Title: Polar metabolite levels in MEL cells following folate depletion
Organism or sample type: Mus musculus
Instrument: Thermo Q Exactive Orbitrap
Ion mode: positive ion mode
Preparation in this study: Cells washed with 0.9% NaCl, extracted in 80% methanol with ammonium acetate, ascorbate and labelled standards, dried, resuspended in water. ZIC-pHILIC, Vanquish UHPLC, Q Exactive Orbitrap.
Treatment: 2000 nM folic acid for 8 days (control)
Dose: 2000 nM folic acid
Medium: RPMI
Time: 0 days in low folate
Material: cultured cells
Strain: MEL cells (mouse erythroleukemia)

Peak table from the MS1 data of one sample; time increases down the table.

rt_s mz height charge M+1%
114 266.196 1.6e5 - -
114 316.248 1.5e5 - -
114 326.253 1.5e5 - -
114 332.243 1.5e5 - -
114 364.196 1.4e5 - -
114 432.295 1.4e5 - -
114 374.290 1.4e5 - -
114 313.175 1.4e5 - -
114 322.185 1.2e5 - -
114 271.152 1.2e5 - -
114 356.279 1.2e5 - -
114 414.284 1.2e5 - -
114 416.249 1.2e5 - -
115 284.221 4.9e5 - -
115 316.211 2.9e5 - -
115 379.248 1.6e5 - -
115 280.212 1.5e5 - -
115 357.235 9.0e4 - -
115 509.343 7.7e4 - -
115 350.217 6.8e4 - -
115 356.264 6.3e4 - -
115 388.269 5.9e4 - -
116 192.138 5.0e5 - -
116 272.185 2.6e5 - -
116 288.180 2.3e5 - -
116 346.258 1.9e5 - -
116 262.147 1.8e5 - -
116 499.348 1.5e5 - -
116 302.232 1.3e5 - -
116 358.222 1.3e5 - -
116 328.248 1.2e5 - -
116 314.196 1.1e5 - -
116 307.247 1.1e5 - -
116 269.211 1.1e5 - -
116 331.204 6.9e5 - -
116 300.216 5.3e5 1 28
116 439.301 1.5e5 - -
117 454.292 7.5e5 - -
117 273.253 7.4e5 - -
117 608.385 7.3e5 - -
117 518.321 6.8e5 1 30
117 264.180 6.5e5 - -
117 219.122 5.8e5 - -
117 113.060 5.4e5 - -
117 508.340 4.8e5 - -
117 236.149 4.6e5 - -
117 332.206 3.9e5 - -
117 521.340 3.5e5 - -
117 517.330 3.3e5 - -
117 346.222 3.2e5 - -
117 207.159 3.1e5 - -
117 302.196 2.9e5 - -
117 260.131 2.6e5 - -
117 452.277 2.3e5 - -
117 799.668 2.3e5 - -
117 360.201 2.0e5 - -
117 499.286 1.9e5 - -
117 81.170 1.9e5 - -
117 353.306 1.8e5 - -
117 388.233 1.8e5 - -
117 464.313 1.7e5 - -
117 390.249 1.6e5 - -
117 365.301 1.6e5 - -
117 308.206 1.6e5 - -
117 372.274 1.5e5 - -
117 285.225 1.5e5 - -
117 348.274 1.4e5 - -
117 425.302 1.4e5 - -
117 342.248 1.3e5 - -
118 304.248 1.9e5 - -
119 564.358 6.8e5 - -
119 371.326 4.7e5 - -
119 214.180 4.3e5 - -
119 408.222 4.2e5 1 15
119 652.411 4.2e5 - -
119 296.243 2.8e5 - -
119 376.233 2.7e5 - -
119 255.159 2.7e5 - -
119 258.115 2.5e5 - -
119 324.165 2.4e5 - -
119 259.238 2.0e5 - -
119 466.292 1.8e5 - -
119 164.107 1.8e5 - -
119 328.196 1.7e5 - -
119 288.216 1.7e5 - -
119 286.201 1.6e5 - -
119 380.191 1.4e5 - -
119 382.295 1.4e5 - -
119 346.186 1.3e5 - -
119 440.313 1.2e5 - -
119 287.125 2.5e5 - -
119 404.228 6.7e4 - -
120 282.279 7.4e5 - -
120 204.105 7.0e5 - -
120 220.133 6.0e5 - -
120 318.190 5.8e5 - -
120 301.284 4.0e5 - -
120 785.649 3.7e5 - -
120 306.190 3.7e5 - -
120 102.128 3.5e5 - -
120 284.170 3.4e5 - -
120 504.341 2.9e5 - -
120 604.353 2.8e5 - -
120 364.232 2.6e5 - -
120 484.366 2.5e5 - -
120 290.196 2.4e5 - -
120 276.138 2.3e5 - -
120 358.367 2.0e5 - -
120 722.509 1.9e5 - -
120 274.201 1.8e5 - -
120 717.525 1.8e5 - -
120 338.253 1.5e5 - -
120 560.327 1.5e5 - -
120 265.191 1.3e5 - -
120 332.183 1.3e5 - -
120 292.211 1.1e5 - -
122 216.195 7.2e5 - -
122 230.247 4.9e5 - -
122 290.159 4.6e5 - -
122 261.253 3.6e5 - -
122 268.154 2.0e5 - -
122 352.196 1.9e5 - -
122 169.086 1.6e5 - -
122 338.217 1.5e5 - -
122 278.159 1.5e5 - -
122 275.148 1.5e5 - -
122 282.227 1.5e5 - -
122 317.189 1.4e5 - -
122 372.330 1.3e5 - -
122 471.308 1.1e5 - -
122 538.351 1.1e5 - -
122 336.238 1.1e5 - -
122 268.175 1.3e5 - -
123 171.149 5.2e5 - -
123 242.175 5.1e5 - -
123 240.123 3.8e5 - -
123 237.169 3.2e5 - -
123 240.143 3.0e5 - -
123 229.199 2.1e5 - -
123 352.232 1.7e5 - -
123 155.107 1.6e5 - -
123 390.285 1.5e5 - -
123 336.201 1.5e5 - -
123 460.311 1.4e5 - -
123 258.279 1.1e5 - -
123 467.347 6.5e4 - -
125 298.273 7.8e5 - -
125 308.170 5.9e5 - -
125 528.338 3.4e5 1 14
125 280.138 2.7e5 - -
125 246.169 2.6e5 - -
125 516.303 2.5e5 1 11
125 495.379 2.4e5 - -
125 183.101 2.2e5 - -
125 200.164 2.1e5 - -
125 217.191 2.1e5 - -
125 310.222 2.0e5 - -
125 120.081 2.0e5 - -
125 416.285 2.0e5 - -
125 330.191 1.8e5 - -
125 263.112 1.8e5 - -
125 306.227 1.8e5 - -
125 294.190 1.7e5 - -
125 815.690 1.7e5 - -
125 505.261 1.4e5 - -
125 282.191 1.4e5 - -
125 454.328 1.2e5 - -
125 302.159 1.1e5 - -
125 309.126 1.1e5 - -
125 378.212 6.4e4 - -
126 181.170 6.9e5 - -
126 285.180 5.8e5 1 20
126 512.334 5.4e5 1 33
126 266.222 3.6e5 - -
126 450.320 3.6e5 - -
126 536.270 3.5e5 - -
126 286.274 3.4e5 1 26
126 326.378 2.9e5 - -
126 432.310 2.9e5 1 46
126 428.275 2.4e5 1 14
126 440.276 2.3e5 1 17
126 743.540 2.0e5 - -
126 144.927 1.9e5 - -
126 283.282 1.8e5 - -
126 279.170 1.8e5 - -
126 350.209 1.8e5 - -
126 371.227 1.7e5 - -
126 254.159 1.7e5 - -
126 731.605 1.6e5 - -
126 208.169 1.5e5 - -
126 414.299 1.5e5 - -
126 508.238 1.3e5 - -
126 428.249 1.2e5 - -
126 510.319 1.2e5 - -
126 472.302 1.2e5 - -
126 344.315 1.1e5 - -
126 274.274 1.6e5 - -
127 193.143 7.8e5 - -
127 238.201 5.1e5 - -
127 299.277 1.7e5 - -
127 280.263 1.3e5 - -
127 474.291 9.1e4 - -
128 327.201 2.3e5 - -
129 275.232 6.0e5 1 22
129 212.164 5.6e5 - -
129 190.089 3.5e5 - -
129 372.259 3.4e5 - -
129 453.343 3.1e5 - -
129 276.180 2.5e5 - -
129 450.269 2.5e5 - -
129 156.138 1.9e5 - -
129 754.571 1.8e5 - -
129 269.222 1.3e5 - -
129 252.144 1.2e5 - -
129 303.308 1.0e5 - -
129 314.268 1.0e5 - -
129 326.217 9.9e4 - -
129 385.273 9.6e4 - -
129 314.180 9.4e4 - -
129 301.293 8.0e5 - -
129 315.263 6.0e5 1 19
129 437.242 1.3e5 - -
129 305.170 1.1e5 - -
130 500.306 7.9e5 1 28
130 360.362 6.8e5 1 32
130 316.284 6.8e5 1 21
130 245.186 5.2e5 - -
130 230.175 5.0e5 - -
130 478.300 3.6e5 1 29
130 237.196 3.5e5 - -
130 534.312 3.0e5 1 15
130 526.258 2.9e5 1 18
130 288.180 2.3e5 - -
130 288.253 2.3e5 - -
130 407.311 1.9e5 - -
130 230.139 1.8e5 - -
130 203.139 1.8e5 - -
130 358.233 1.6e5 - -
130 302.268 1.6e5 - -
130 310.186 1.4e5 - -
130 316.175 1.3e5 - -
130 321.147 1.3e5 - -
130 268.211 1.2e5 - -
130 406.243 1.2e5 - -
130 384.222 1.1e5 - -
130 498.400 1.0e5 - -
130 412.245 1.0e5 - -
130 354.285 9.6e4 - -
131 278.196 7.4e5 - -
131 490.286 4.3e5 1 26
131 334.185 2.2e5 - -
132 219.113 7.0e5 - -
132 362.253 6.5e5 1 22
132 446.259 6.2e5 1 28
132 172.133 5.2e5 - -
132 142.123 5.1e5 - -
132 302.305 4.2e5 - -
132 275.142 4.0e5 - -
132 209.138 3.5e5 - -
132 245.222 3.5e5 - -
132 231.170 3.4e5 - -
132 260.185 3.1e5 - -
132 320.206 3.1e5 - -
132 334.222 2.9e5 - -
132 254.247 2.9e5 - -
132 274.165 2.9e5 - -
132 202.086 2.8e5 - -
132 477.230 2.7e5 - -
132 265.081 2.5e5 - -
132 304.211 2.2e5 - -
132 344.207 2.1e5 - -
132 324.201 2.1e5 - -
132 281.095 2.0e5 - -
132 265.165 2.0e5 - -
132 276.144 2.0e5 - -
132 728.556 1.8e5 - -
132 378.239 1.8e5 - -
132 166.097 1.7e5 - -
132 342.211 1.7e5 - -
132 340.259 1.7e5 - -
132 430.265 1.7e5 - -
132 794.566 1.7e5 - -
132 296.170 1.6e5 - -
132 158.117 1.6e5 - -
132 248.185 1.6e5 - -
132 464.285 1.6e5 - -
132 371.181 1.6e5 - -
132 322.222 1.6e5 - -
132 303.227 1.6e5 - -
132 302.136 1.5e5 - -
132 364.197 1.4e5 - -
132 325.113 1.4e5 - -
132 292.175 1.4e5 - -
132 313.175 1.3e5 - -
132 386.238 1.2e5 - -
132 372.186 1.2e5 - -
132 390.248 1.1e5 - -
132 436.254 1.1e5 - -
132 402.233 6.7e5 - -
132 261.217 2.6e5 - -
132 262.164 2.2e5 - -
132 352.233 2.0e5 - -
133 358.208 3.6e5 - -
133 348.238 1.8e5 - -
133 308.206 1.8e5 - -
133 880.588 1.6e5 - -
133 663.452 1.3e5 - -
133 392.228 1.2e5 - -
133 260.149 9.0e4 - -
133 360.223 8.7e4 - -
133 312.201 8.4e4 - -
133 408.222 8.1e4 - -
133 350.181 8.1e4 - -
133 263.138 7.9e4 - -
135 128.107 4.3e5 - -
135 285.200 2.6e5 - -
135 798.634 1.6e5 - -
135 739.509 1.5e5 - -
135 603.535 1.4e5 - -
135 290.269 9.3e4 - -
135 314.147 8.9e4 - -
135 298.186 8.7e4 - -
135 289.175 6.6e4 - -
135 369.351 1.5e5 - -
136 196.097 8.5e5 - -
136 87.092 1.7e5 - -
136 842.660 1.0e5 - -
136 370.355 7.9e4 - -
136 269.211 7.8e4 - -
136 265.097 6.1e4 - -
136 268.263 6.0e4 - -
136 290.207 5.9e4 - -
138 254.160 1.2e5 - -
138 195.118 1.0e5 - -
138 279.137 9.9e4 - -
139 648.628 2.6e5 - -
139 114.111 2.1e5 - -
139 186.112 1.7e5 - -
139 646.612 1.3e5 - -
139 754.571 1.2e5 - -
139 89.060 9.1e4 - -
139 770.507 8.8e4 - -
139 838.628 8.0e4 - -
139 327.381 6.8e4 - -
139 296.045 5.8e4 - -
140 663.453 1.6e5 - -
140 820.617 1.0e5 - -
140 142.086 8.8e4 - -
140 143.040 8.6e4 - -
140 232.154 8.5e4 - -
140 296.258 5.9e4 - -
141 298.346 1.4e5 1 10
142 177.112 1.7e5 - -
142 152.128 9.4e4 - -
142 308.043 7.6e4 - -
142 254.175 6.0e4 - -
143 133.086 9.0e4 - -
143 250.051 8.4e4 - -
143 152.107 8.1e4 - -
143 354.285 6.0e4 - -
143 322.164 5.9e4 - -
145 227.175 2.9e5 - -
145 286.117 1.4e5 - -
145 257.153 1.0e5 - -
145 185.165 9.6e4 - -
145 112.095 8.2e4 - -
145 185.184 7.4e4 - -
146 301.118 1.9e5 - -
146 334.310 1.3e5 - -
146 186.149 8.2e4 - -
146 139.050 7.8e4 - -
146 281.178 6.6e4 - -
146 340.212 5.7e4 - -
148 182.092 3.0e5 - -
148 160.076 2.6e5 - -
148 149.013 1.0e5 - -
148 167.081 1.0e5 - -
148 116.126 7.3e4 - -
149 333.334 7.7e5 - -
149 172.072 1.0e5 - -
149 156.138 7.7e4 - -
149 263.139 7.6e4 - -
149 131.162 7.5e4 - -
151 680.479 1.1e5 - -
151 725.529 9.6e4 - -
151 90.091 9.5e4 - -
151 228.232 8.2e4 - -
151 272.294 8.2e4 - -
151 314.269 6.5e4 - -
151 689.558 6.0e4 - -
152 198.053 4.8e5 - -
152 172.097 3.5e5 - -
152 186.058 3.2e5 - -
152 318.300 1.9e5 1 22
152 254.115 1.6e5 - -
152 314.147 1.0e5 - -
152 308.043 9.1e4 - -
152 793.592 7.2e4 - -
152 843.664 6.0e4 - -
152 257.151 6.0e4 - -
